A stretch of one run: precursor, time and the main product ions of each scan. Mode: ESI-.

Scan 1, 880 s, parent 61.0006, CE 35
# STRONG
60.9919

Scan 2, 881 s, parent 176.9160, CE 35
# STRONG
96.9588
# WEAK
176.9161

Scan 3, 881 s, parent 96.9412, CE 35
# STRONG
79.9561

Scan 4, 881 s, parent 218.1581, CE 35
# STRONG
137.9398	138.9363
# MEDIUM
96.9589	98.9547	136.9391
# WEAK
97.9582	155.9505

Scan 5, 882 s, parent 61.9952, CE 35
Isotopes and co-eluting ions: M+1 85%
# STRONG
61.9872	61.9952

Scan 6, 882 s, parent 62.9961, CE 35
# STRONG
62.9961

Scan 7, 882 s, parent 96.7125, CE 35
# STRONG
79.9561

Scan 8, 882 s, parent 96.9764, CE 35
# STRONG
79.9561

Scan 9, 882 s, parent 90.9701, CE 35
# STRONG
90.9701
# MEDIUM
50.0024	74.9895
# WEAK
52.9047	59.9660	64.0180	75.9609	80.9452

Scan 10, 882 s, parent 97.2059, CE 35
# STRONG
79.9561

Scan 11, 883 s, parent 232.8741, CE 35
# STRONG
96.9588	152.9166	232.8740
# MEDIUM
170.9273

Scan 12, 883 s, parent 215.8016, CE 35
# STRONG
96.9589	136.9390
# MEDIUM
109.0397	144.0081
# WEAK
65.9569	66.9648	68.9691	136.0507	148.1123	154.9499	189.0773

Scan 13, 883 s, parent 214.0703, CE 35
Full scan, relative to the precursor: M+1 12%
# STRONG
214.0702
# MEDIUM
65.9570	66.9648	92.0493	142.9964	146.0965	148.1122
# WEAK
63.9612	64.9691	93.0332	136.0227	138.0385	150.1188	158.0075

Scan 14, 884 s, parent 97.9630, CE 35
# STRONG
97.9629
# MEDIUM
80.9555	81.9519

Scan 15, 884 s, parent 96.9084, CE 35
# STRONG
79.9561

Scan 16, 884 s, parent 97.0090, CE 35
# STRONG
79.9561

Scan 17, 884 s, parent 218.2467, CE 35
# STRONG
136.9390	137.9397	138.9363
# MEDIUM
96.9589	98.9547
# WEAK
97.9582	98.9629	155.9505

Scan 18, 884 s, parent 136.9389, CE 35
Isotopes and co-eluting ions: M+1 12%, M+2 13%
# STRONG
136.9390

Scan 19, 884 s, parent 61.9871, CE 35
# STRONG
61.9871	61.9952

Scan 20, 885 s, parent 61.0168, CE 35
# STRONG
60.9919

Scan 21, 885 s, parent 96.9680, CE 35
# STRONG
79.9561

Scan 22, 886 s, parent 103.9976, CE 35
# STRONG
60.0079
# MEDIUM
52.2512	52.8102	69.4203

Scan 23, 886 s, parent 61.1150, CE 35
# STRONG
60.9918

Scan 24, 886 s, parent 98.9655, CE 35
# STRONG
81.9519

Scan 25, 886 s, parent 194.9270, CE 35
# STRONG
96.9589

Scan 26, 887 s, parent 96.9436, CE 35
# STRONG
79.9561

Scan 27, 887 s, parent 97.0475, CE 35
# STRONG
79.9561

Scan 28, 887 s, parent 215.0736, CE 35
# STRONG
215.0736
# MEDIUM
65.9570	66.9648	143.9998	147.1000	149.1155
# WEAK
92.0493	93.0526	138.0385	139.0417	142.9964	144.0079	158.0074	159.0105

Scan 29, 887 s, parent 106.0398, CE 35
# STRONG
106.0399
# MEDIUM
64.0181	65.0133
# WEAK
59.9953	79.0290

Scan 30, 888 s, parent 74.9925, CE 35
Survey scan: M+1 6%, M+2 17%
# STRONG
74.9926
# WEAK
59.9661

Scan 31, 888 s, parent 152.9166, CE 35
# STRONG
152.9166

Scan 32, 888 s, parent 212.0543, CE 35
# STRONG
63.9612	64.9690	141.0005	146.0965	148.1122
# MEDIUM
92.0493	136.0427	156.0115
# WEAK
93.0333

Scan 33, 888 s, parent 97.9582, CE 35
# STRONG
97.9583
# WEAK
80.9555	80.9603	81.9519

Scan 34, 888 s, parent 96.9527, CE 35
# STRONG
79.9561

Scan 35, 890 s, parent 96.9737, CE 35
# STRONG
79.9561

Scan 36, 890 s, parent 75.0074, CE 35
# STRONG
59.9661

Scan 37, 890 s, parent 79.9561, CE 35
# STRONG
79.9561

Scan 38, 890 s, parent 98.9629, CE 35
# STRONG
98.9628
# MEDIUM
81.9519

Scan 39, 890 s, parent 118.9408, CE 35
# STRONG
118.9409
# MEDIUM
95.9511

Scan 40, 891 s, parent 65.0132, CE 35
# STRONG
65.0133
# WEAK
64.0055	64.9690

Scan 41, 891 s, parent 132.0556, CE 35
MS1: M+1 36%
# STRONG
67.0289	91.0289	132.0556
# MEDIUM
50.0024	64.0180	65.0133	81.0446	93.0001	105.0446
# WEAK
74.9927	77.0133	125.8804

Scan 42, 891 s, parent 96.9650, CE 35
# STRONG
79.9561

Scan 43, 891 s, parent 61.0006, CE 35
# STRONG
60.9919

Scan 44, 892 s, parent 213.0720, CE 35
# STRONG
63.9612	64.9690	147.0998	149.1155
# MEDIUM
65.9684	92.0493	93.0527	136.0427	137.0461	141.0005	142.0040	148.1121	156.0114	157.0152

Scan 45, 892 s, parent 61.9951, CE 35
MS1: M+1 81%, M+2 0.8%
# STRONG
61.9871
# MEDIUM
61.9952

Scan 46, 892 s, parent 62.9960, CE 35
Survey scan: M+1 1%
# STRONG
62.9961

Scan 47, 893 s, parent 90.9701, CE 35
# STRONG
90.9701
# MEDIUM
50.0024	74.9895
# WEAK
59.9661	64.0180	75.9610	77.9199

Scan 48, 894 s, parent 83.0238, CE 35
# STRONG
83.0238
# WEAK
65.0133	65.9973

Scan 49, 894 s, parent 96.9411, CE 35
# STRONG
79.9561

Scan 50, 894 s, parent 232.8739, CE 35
# STRONG
152.9166	232.8741
# MEDIUM
96.9589	170.9274
# WEAK
215.8047

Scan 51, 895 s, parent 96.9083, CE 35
# STRONG
79.9561

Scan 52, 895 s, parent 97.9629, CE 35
# STRONG
97.9628
# MEDIUM
80.9555	81.9519
# WEAK
80.9603

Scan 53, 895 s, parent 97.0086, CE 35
# STRONG
79.9561

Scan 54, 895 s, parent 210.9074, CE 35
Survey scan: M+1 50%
# STRONG
63.9612	64.9690	136.9390	141.0005	148.1122	152.9166	210.9076
# MEDIUM
92.0493	136.0427	146.0964	156.0114
# WEAK
77.9130	93.0333	134.0276

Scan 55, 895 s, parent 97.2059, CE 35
# STRONG
79.9561

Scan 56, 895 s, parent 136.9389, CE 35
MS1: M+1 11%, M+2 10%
# STRONG
136.9391

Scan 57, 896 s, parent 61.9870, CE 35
# STRONG
61.9872
# MEDIUM
61.9952

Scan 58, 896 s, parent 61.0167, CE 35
# STRONG
60.9919

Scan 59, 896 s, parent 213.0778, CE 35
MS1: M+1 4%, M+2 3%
# STRONG
213.0782
# MEDIUM
63.9613	64.9691	147.1000	149.1156
# WEAK
65.9684	92.0494	93.0527	136.0428	141.0006	142.0042	148.1122	156.0117	157.0153

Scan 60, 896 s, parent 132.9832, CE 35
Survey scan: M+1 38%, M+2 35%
# STRONG
132.9833
# MEDIUM
65.0132	74.9925	93.0001
# WEAK
67.0290	71.0126	74.9895	82.0397	91.0289	92.0323	105.0446	106.0398	115.0026	129.8571

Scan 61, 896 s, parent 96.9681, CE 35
# STRONG
79.9561

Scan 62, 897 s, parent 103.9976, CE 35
# STRONG
60.0079
# MEDIUM
53.1573	60.7451	65.3900	66.5373	66.5848	69.4409	69.4749	69.4819	78.3313	79.2317	83.6529	91.6555	93.4366

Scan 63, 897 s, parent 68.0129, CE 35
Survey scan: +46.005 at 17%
# STRONG
50.0024	68.0129
# WEAK
65.9973

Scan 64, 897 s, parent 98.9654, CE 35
# STRONG
98.9628
# MEDIUM
81.9519

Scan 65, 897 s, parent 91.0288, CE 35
# STRONG
74.9895	91.0289
# MEDIUM
50.0024	59.9661
# WEAK
64.0181	76.0692

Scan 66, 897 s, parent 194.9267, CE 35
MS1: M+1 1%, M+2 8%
# STRONG
96.9589
# WEAK
194.9285

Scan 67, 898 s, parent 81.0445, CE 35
# STRONG
81.0446
# MEDIUM
65.0133
# WEAK
54.0561	63.9146	64.0181	78.9577

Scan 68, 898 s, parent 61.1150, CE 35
# STRONG
60.9919

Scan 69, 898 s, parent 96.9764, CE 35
# STRONG
79.9561

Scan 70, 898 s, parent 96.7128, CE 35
# STRONG
79.9561

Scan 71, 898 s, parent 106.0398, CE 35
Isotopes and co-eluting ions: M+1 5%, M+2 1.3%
# STRONG
106.0399
# MEDIUM
64.0181	65.0133
# WEAK
64.0965	79.0289

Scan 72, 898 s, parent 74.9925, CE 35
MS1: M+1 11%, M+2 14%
# STRONG
74.9926
# WEAK
59.9661

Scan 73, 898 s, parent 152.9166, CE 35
# STRONG
152.9166
# WEAK
152.9699

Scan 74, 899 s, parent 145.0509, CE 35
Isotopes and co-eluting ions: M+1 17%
# STRONG
118.0399	145.0509
# MEDIUM
65.0132	68.9487	77.0132	90.9439

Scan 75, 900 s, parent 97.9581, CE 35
# STRONG
97.9583
# WEAK
80.9555	81.9520

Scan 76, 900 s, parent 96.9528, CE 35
# STRONG
79.9562

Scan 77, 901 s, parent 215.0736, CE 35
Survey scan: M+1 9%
# STRONG
215.0735
# MEDIUM
65.9570	66.9648	144.0079	147.0998	149.1154
# WEAK
92.0492	93.0526	138.0386	139.0418	142.9963	143.9996	158.0073	159.0109

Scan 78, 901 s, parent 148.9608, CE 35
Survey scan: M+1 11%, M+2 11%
# STRONG
74.9926	148.9609
# MEDIUM
106.0398
# WEAK
65.0133	79.0350	79.0377	90.9703	107.0237	121.0650

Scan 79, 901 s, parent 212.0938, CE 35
# STRONG
63.9612	64.9690	141.0005	146.0965	148.1122
# MEDIUM
92.0493	136.0427	156.0114
# WEAK
91.9799	93.0333	134.0270

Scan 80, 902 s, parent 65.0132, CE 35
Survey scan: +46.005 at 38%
# STRONG
65.0133
# WEAK
64.0055	64.9691

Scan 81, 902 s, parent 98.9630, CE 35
# STRONG
81.9519

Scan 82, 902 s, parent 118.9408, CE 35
# STRONG
95.9510	118.9409

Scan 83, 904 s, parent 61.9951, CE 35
# STRONG
61.9872
# MEDIUM
61.9952

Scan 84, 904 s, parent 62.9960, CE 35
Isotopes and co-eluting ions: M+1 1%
# STRONG
62.9961

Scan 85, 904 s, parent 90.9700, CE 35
# STRONG
90.9701
# MEDIUM
50.0024	74.9895
# WEAK
59.9660	60.0506	64.0180	78.9748

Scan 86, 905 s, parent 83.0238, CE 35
# STRONG
83.0238
# WEAK
56.0004	65.0133	65.9973	66.9580

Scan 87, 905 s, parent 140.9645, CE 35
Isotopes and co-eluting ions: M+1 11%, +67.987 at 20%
# STRONG
74.9926
# MEDIUM
63.9612
# WEAK
75.9933

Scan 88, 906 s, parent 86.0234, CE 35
# STRONG
86.0235
# MEDIUM
50.0627	53.0079	61.0231	61.9885	63.9414

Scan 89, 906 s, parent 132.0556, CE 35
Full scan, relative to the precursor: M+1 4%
# STRONG
67.0289	91.0289	105.0446	132.0556
# MEDIUM
64.0180	65.0133	74.9925	81.0446	90.0337
# WEAK
50.0024	58.0286	77.0131	90.0165	93.0001

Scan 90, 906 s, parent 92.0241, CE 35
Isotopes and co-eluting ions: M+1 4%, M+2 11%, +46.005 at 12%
# STRONG
65.0133	92.0241
# MEDIUM
50.0024
# WEAK
51.0056

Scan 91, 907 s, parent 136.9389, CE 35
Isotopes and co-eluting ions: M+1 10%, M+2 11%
# STRONG
136.9390
# WEAK
136.8617	136.9782

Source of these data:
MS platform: Q Exactive
Setting: Puget Sound seawater, 8 m depth, summer
Latitude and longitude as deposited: 48.15 N, 123.01 W
Time: 0 hours
Method: HILIC negative mode DDA
Treatment: unamended control (no labelled homarine)
Material: marine particulate matter on filter
Study: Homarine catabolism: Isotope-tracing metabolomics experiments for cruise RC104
